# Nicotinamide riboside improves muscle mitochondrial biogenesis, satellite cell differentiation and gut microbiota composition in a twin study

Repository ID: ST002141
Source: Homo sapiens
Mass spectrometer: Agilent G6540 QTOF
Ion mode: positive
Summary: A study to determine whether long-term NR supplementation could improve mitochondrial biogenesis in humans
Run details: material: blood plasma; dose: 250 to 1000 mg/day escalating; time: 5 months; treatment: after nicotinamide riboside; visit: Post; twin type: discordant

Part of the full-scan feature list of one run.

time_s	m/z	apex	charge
406	115.086	4.4e2	-
407	367.991	7.4e2	-
407	266.223	5.7e2	-
407	336.316	5.3e2	-
407	340.351	3.7e2	-
408	398.977	4.5e2	-
408	210.160	3.8e2	-
408	358.095	3.7e2	-
408	469.395	5.8e2	-
408	487.946	5.6e2	-
408	365.347	4.0e2	-
409	311.311	5.6e2	-
409	300.197	4.7e2	-
409	440.381	3.8e2	-
409	540.444	5.1e2	-
409	428.382	4.6e2	-
409	114.092	4.6e2	-
409	409.371	4.2e2	-
410	139.123	9.3e2	-
410	195.185	6.4e2	-
410	223.991	5.9e2	-
410	114.055	4.9e2	-
410	628.498	4.4e2	-
410	112.040	3.8e2	-
410	381.988	3.7e2	-
411	167.013	5.4e2	-
411	312.325	5.0e2	-
411	158.964	4.6e2	-
411	145.076	4.6e2	-
411	395.356	6.8e2	-
411	205.082	6.2e2	-
411	208.133	6.2e2	-
411	148.096	4.4e2	-
412	223.988	4.3e2	-
412	272.232	7.7e2	-
412	565.568	5.0e2	-
412	56.049	5.0e2	-
413	203.064	6.0e2	-
413	111.056	5.1e2	-
413	242.221	4.2e2	-
413	557.447	4.1e2	-
414	227.174	5.9e2	-
414	468.966	5.6e2	-
414	384.401	5.0e2	-
414	181.133	4.7e2	-
415	229.199	6.9e2	-
415	150.112	3.9e2	-
416	708.505	5.8e2	-
416	134.045	4.7e2	-
416	114.055	3.9e2	-
416	453.398	3.9e2	-
416	389.971	3.8e2	-
417	644.496	6.5e2	-
417	312.362	4.9e2	-
417	437.345	5.0e2	-
418	139.050	5.5e2	-
418	425.367	4.1e2	-
419	200.041	1.9e3	-
419	373.066	1.4e3	-
419	502.087	1.2e3	-
419	325.204	4.8e2	-
419	387.047	4.0e2	-
419	365.065	9.3e2	-
419	501.080	6.6e2	-
420	524.067	8.3e2	-
420	308.295	7.4e2	-
420	162.126	7.0e2	-
420	111.055	6.8e2	-
420	130.087	6.6e2	-
420	534.036	5.2e2	-
420	157.170	5.0e2	-
420	256.001	4.8e2	-
420	208.170	4.4e2	-
420	83.061	4.4e2	-
420	272.235	4.3e2	-
420	251.153	4.1e2	-
420	217.999	3.9e2	-
421	132.101	9.4e2	-
421	439.382	8.7e2	-
421	143.118	7.2e2	-
422	157.135	4.6e2	-
422	242.224	4.2e2	-
422	285.298	4.0e2	-
423	184.144	4.0e2	-
423	239.148	4.8e2	-
423	538.538	4.2e2	-
423	300.202	3.7e2	-
424	114.065	4.8e2	-
425	413.267	4.8e2	-
425	114.055	4.7e2	-
425	237.232	7.8e2	-
425	378.321	5.1e2	-
425	469.391	4.1e2	-
426	122.054	8.7e2	-
426	226.159	7.5e2	-
426	225.131	7.0e2	-
426	336.323	6.8e2	-
426	483.407	6.1e2	-
426	272.231	5.1e2	-
426	664.457	8.3e2	-
